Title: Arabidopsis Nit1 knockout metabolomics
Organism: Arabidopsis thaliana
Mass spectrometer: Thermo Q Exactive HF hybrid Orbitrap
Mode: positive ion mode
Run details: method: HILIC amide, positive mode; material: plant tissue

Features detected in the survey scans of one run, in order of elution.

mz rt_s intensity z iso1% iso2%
155.1741 457 2.0e8 1 6 -
104.0707 457 1.9e7 - - -
234.0409 457 1.5e8 1 6 4
70.0653 457 1.7e7 1 5 -
380.0811 457 1.6e7 1 14 -
438.0560 458 2.9e7 1 15 12
455.0826 458 2.3e7 1 15 13
215.1392 458 1.3e7 1 11 -
308.1220 458 1.2e7 1 14 5
132.0478 458 1.1e7 1 6 -
212.0589 458 2.3e8 1 6 4
165.1314 458 1.4e8 1 7 1
196.0462 458 6.7e7 1 6 9
117.0740 458 3.3e7 1 7 -
229.0855 458 2.1e7 1 6 5
229.1549 458 1.7e7 1 12 -
116.0707 458 5.7e8 1 0 -
327.1223 458 7.6e7 1 13 4
358.0992 458 5.7e7 1 13 8
241.1548 458 2.5e7 1 14 -
375.1530 458 2.2e7 1 17 -
178.0356 458 1.3e7 1 7 9
70.0653 459 1.9e7 1 5 -
203.0528 459 2.5e7 1 7 -
532.1675 459 1.9e7 1 19 6
321.1159 460 2.0e8 1 12 2
146.0635 461 5.2e7 - - -
160.0969 461 2.3e7 1 11 -
316.1606 461 1.8e7 1 12 2
153.1585 461 1.3e9 1 6 -
152.1525 461 3.8e7 - - -
337.0899 461 2.2e7 1 11 7
227.1392 461 1.8e7 1 13 -
469.1822 462 3.5e7 1 23 5
256.0818 462 3.2e7 1 12 1
203.1028 462 2.9e7 1 10 -
385.1168 462 2.6e7 1 17 4
233.0634 463 4.1e7 1 8 1
277.0897 463 3.2e7 1 9 2
88.0758 463 2.9e7 1 4 -
293.0636 463 2.9e7 1 11 7
249.0373 463 2.0e7 1 8 8
228.1080 463 1.8e7 1 8 2
407.0986 463 1.6e7 1 18 4
423.0726 463 1.6e7 1 18 10
134.0813 463 7.7e7 1 5 1
384.1154 463 1.9e7 - - -
135.0475 464 2.6e7 1 6 4
325.1397 464 1.6e7 1 16 3
205.1185 466 1.2e7 1 9 -
245.0061 466 2.4e7 1 8 7
229.0322 466 2.0e7 1 7 -
224.0767 467 1.1e7 1 8 -
127.0503 467 6.5e7 1 6 -
122.0813 467 4.1e7 1 4 -
88.0758 468 1.6e7 - - -
220.1182 469 1.9e7 1 10 -
295.1403 470 1.3e7 1 14 1
270.0974 470 2.0e8 1 14 2
124.0394 471 7.0e7 1 6 -
134.0812 471 1.7e7 - - -
256.0817 471 2.7e8 1 12 1
292.1327 472 1.6e7 1 13 5
233.0634 472 2.5e7 1 7 1
222.1160 472 1.1e7 1 7 5
244.1658 474 1.1e8 1 12 1
431.1850 474 1.7e7 1 22 4
171.0765 474 1.4e7 1 8 -
289.0491 474 1.1e7 1 10 4
242.1865 474 1.7e7 1 11 5
314.1825 474 7.3e7 1 13 2
220.1182 474 1.8e7 1 8 -
88.0758 475 1.2e7 - - -
135.0955 476 3.9e7 - - -
144.0657 476 2.7e7 - - -
161.0922 476 2.4e8 1 7 1
189.1235 477 2.1e7 1 8 -
515.2603 477 1.6e7 1 25 6
135.0956 478 3.7e8 1 4 -
252.1444 478 3.6e7 1 11 -
144.0656 478 2.6e7 1 6 -
90.0550 479 5.4e8 1 4 -
132.0656 479 1.4e8 1 6 1
217.1297 479 7.4e7 1 9 -
93.0739 479 5.5e7 1 3 -
90.0551 480 4.6e8 - - -
198.0875 480 1.2e7 1 9 5
266.1601 480 1.2e7 1 12 -
293.1346 481 3.9e7 1 11 -
194.1025 481 1.8e7 1 9 -
280.1394 481 1.5e7 1 12 2
256.0818 481 1.3e7 1 11 -
146.0635 482 6.3e7 - - -
148.0969 482 2.1e7 1 9 -
275.1240 482 1.6e7 1 12 -
176.0919 482 1.2e7 1 8 -
374.1662 483 1.5e7 1 15 3
302.1449 484 1.7e7 1 11 2
305.1459 484 1.3e7 - - -
233.0924 485 1.3e7 1 14 -
191.1028 485 9.4e7 1 8 1
130.0500 485 1.2e7 1 6 -
146.0812 485 1.1e7 1 7 -
129.0659 486 2.4e8 1 0 -
130.0693 486 1.3e7 1 2 -
175.1079 488 7.8e8 1 8 1
146.0635 488 6.0e7 - - -
349.2086 488 1.2e7 1 12 -
120.0657 488 4.1e8 1 5 1
74.0602 488 3.1e7 1 3 -
102.0551 488 6.3e7 1 4 -
206.1026 489 6.7e7 1 9 101
221.0957 489 4.7e7 1 9 4
205.1186 489 2.5e7 1 9 -
210.0764 490 6.0e7 1 11 1
203.1141 490 3.3e7 1 7 -
214.0898 490 1.1e8 - - -
233.1135 491 4.3e7 1 9 -
244.0948 491 1.9e7 1 7 -
146.0635 493 6.4e7 - - -
256.1293 493 1.8e7 1 10 -
134.0813 493 1.2e8 1 5 1
88.0758 493 1.2e7 1 5 -
256.0817 495 4.8e8 1 13 1
124.0394 495 1.2e8 1 6 -
76.0394 495 2.8e7 - - -
134.0812 496 5.9e7 - - -
245.1611 496 1.9e7 1 10 -
331.1503 496 1.4e7 1 16 -
142.0976 497 1.2e8 1 0 -
175.1079 497 5.9e8 1 8 1
76.0394 497 1.6e8 1 2 -
115.0867 497 1.9e7 1 5 -
157.0973 497 2.5e7 1 7 -
158.0813 497 1.6e7 1 8 -
76.0395 498 9.8e7 1 3 1
305.1347 498 7.3e7 1 12 2
97.0285 499 1.1e7 - - -
418.1559 499 7.3e7 1 16 3
247.1291 499 2.6e7 1 12 -
180.0868 499 1.6e7 1 7 -
127.0391 500 2.8e7 1 6 -
145.0497 500 2.6e7 1 6 -
97.0286 500 2.3e7 1 5 -
85.0285 500 2.2e7 1 7 -
343.1239 500 1.2e7 1 14 3
163.0602 500 1.2e7 1 7 -
360.1504 500 2.7e8 1 13 3
325.1132 500 3.3e7 1 12 3
124.0395 501 1.7e7 - - -
292.1329 501 5.4e7 1 13 4
568.1879 501 1.6e7 1 25 6
226.0713 502 3.4e7 1 11 1
194.0848 502 1.9e8 1 7 4
162.0762 502 5.7e7 1 6 1
293.1169 503 1.6e7 1 32 5
256.1294 504 2.3e8 1 12 1
332.1554 504 1.7e7 1 10 3
244.1295 505 1.7e7 1 12 -
191.1027 506 4.0e8 1 7 1
174.0763 506 1.5e7 1 7 -
166.0534 506 1.4e7 1 6 5
145.1449 506 6.2e8 1 7 -
198.0892 507 1.9e7 - - -
205.1184 507 1.8e7 1 12 -
156.1496 508 2.4e7 1 9 -
131.0532 508 3.9e7 - - -
258.1103 509 3.0e9 1 9 1
515.2134 509 1.5e8 1 18 4
64.5261 509 3.0e7 - - -
64.5272 509 2.2e7 - - -
104.1071 509 2.3e7 1 4 -
84.0445 510 1.2e8 - - -
148.0738 510 1.7e7 - - -
147.0764 510 2.9e9 - - -
247.0579 511 1.2e7 - - -
101.0711 511 3.6e7 - - -
393.1272 511 1.2e7 - - -
147.0765 511 3.5e9 1 6 1
130.0500 511 1.6e9 1 6 1
84.0445 511 1.8e8 1 5 -
148.0739 511 2.4e7 1 7 -
152.1079 511 2.1e7 1 5 -
101.0711 512 3.3e7 1 5 -
134.0561 513 2.6e7 - - -
61.0399 513 2.4e7 - - -
177.0620 514 1.8e8 1 5 1
145.1450 514 1.3e7 1 8 -
134.0561 515 2.6e7 - - -
60.0447 515 2.2e7 1 3 -
106.0500 515 3.2e8 1 3 1
279.1190 515 3.4e7 1 11 -
88.0394 515 2.1e7 1 2 -
84.0446 515 4.5e7 - - -
131.0535 516 2.3e7 - - -
198.0892 516 3.2e7 1 7 -
231.1454 517 1.4e7 1 11 -
133.0535 518 1.2e7 - - -
134.0641 519 1.0e8 1 16 -
265.1145 519 1.3e7 1 8 -
